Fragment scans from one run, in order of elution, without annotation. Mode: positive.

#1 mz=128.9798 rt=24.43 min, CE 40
<peaks>
94.9381=5.35
87.1101=4.65
63.0715=4.45
62.9824=100.00
61.9746=7.49
61.0126=5.00
</peaks>

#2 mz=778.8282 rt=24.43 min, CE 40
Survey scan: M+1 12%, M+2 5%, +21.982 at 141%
<peaks>
683.2800=6.59
628.2996=7.65
530.8268=49.10
486.8373=68.60
446.8489=9.39
341.2144=6.18
279.2558=7.41
214.9674=100.00
156.8141=6.37
128.9537=55.81
62.9823=7.42
61.9975=6.27
</peaks>

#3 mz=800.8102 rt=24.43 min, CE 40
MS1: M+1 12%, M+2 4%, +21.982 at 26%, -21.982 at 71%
<peaks>
711.4301=5.83
711.3126=7.37
614.8095=10.68
583.7980=5.93
552.8083=100.00
434.7800=4.49
417.2143=4.63
416.9783=4.44
128.9535=46.44
96.9355=4.22
</peaks>

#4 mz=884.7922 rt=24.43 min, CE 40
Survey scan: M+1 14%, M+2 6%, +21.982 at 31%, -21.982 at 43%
<peaks>
843.4269=27.81
711.4645=43.36
636.7863=79.39
628.3146=38.11
605.7908=78.08
592.8033=52.29
559.9061=29.00
487.9254=30.91
226.1867=31.81
197.0341=25.37
128.9535=100.00
</peaks>

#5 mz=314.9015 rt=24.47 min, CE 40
<peaks>
279.2496=6.24
229.0598=6.75
226.2009=8.24
214.8154=100.00
157.0797=7.06
128.9535=20.00
</peaks>

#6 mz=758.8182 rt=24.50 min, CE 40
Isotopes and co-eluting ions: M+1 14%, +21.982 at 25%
<peaks>
561.5605=19.81
541.8184=100.00
519.8226=38.16
494.1016=19.57
312.9717=16.00
128.9534=85.06
</peaks>

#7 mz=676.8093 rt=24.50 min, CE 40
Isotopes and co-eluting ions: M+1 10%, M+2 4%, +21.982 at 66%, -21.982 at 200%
<peaks>
673.8253=4.47
552.8096=100.00
279.2517=4.39
128.9536=59.38
102.9720=4.18
62.9824=4.70
</peaks>

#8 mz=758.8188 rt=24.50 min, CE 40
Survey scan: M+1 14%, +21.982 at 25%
<peaks>
732.0455=21.02
710.9124=21.80
691.9910=20.63
602.3600=23.19
555.3585=17.71
541.8191=64.50
519.8235=46.00
474.3416=19.17
381.0332=19.14
368.2350=20.39
279.2559=23.83
135.1199=20.14
128.9539=100.00
66.9859=18.26
</peaks>

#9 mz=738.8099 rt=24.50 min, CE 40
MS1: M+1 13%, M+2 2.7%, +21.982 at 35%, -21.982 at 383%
<peaks>
711.0384=11.15
552.8112=100.00
528.1585=9.99
333.3210=9.92
186.9420=10.97
184.7976=10.90
133.8405=10.13
128.9536=46.53
</peaks>

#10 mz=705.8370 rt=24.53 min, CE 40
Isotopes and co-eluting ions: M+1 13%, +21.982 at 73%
<peaks>
488.8306=38.16
466.8397=100.00
279.2516=37.06
128.9535=42.41
</peaks>

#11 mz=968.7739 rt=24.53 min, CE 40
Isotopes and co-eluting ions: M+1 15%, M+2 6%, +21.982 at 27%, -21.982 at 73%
<peaks>
817.2861=5.60
787.8037=6.18
720.7754=29.25
710.9235=9.78
710.7946=9.11
689.7667=9.07
658.7740=100.00
578.8860=5.98
486.6979=5.90
346.0061=6.18
270.9135=5.99
173.8401=5.56
140.9055=5.66
128.9536=75.63
112.0175=5.12
99.8950=5.05
86.9029=6.01
53.9358=4.86
</peaks>

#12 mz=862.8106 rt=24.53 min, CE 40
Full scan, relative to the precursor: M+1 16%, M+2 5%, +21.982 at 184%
<peaks>
807.9871=10.06
710.9632=10.37
710.8436=11.39
614.8122=11.67
582.1139=9.00
552.8101=100.00
353.4375=9.74
128.9531=48.29
62.9823=9.01
</peaks>

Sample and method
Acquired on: Thermo Q Exactive Orbitrap
Study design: Cell culture medium (DMEM with 10% fetal bovine serum) was treated with or without hydrogen peroxide to find catabolic products of tryptophan. The metabolomes of treated and untreated medium were compared by untargeted LC-MS.
Treatment: untreated
Run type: medium control
Material: DMEM with 10% fetal bovine serum
Sample: group: NT; chromatography: HILIC; SeQuant ZIC-pHILIC 5um polymer, 150x2.1mm
Dataset: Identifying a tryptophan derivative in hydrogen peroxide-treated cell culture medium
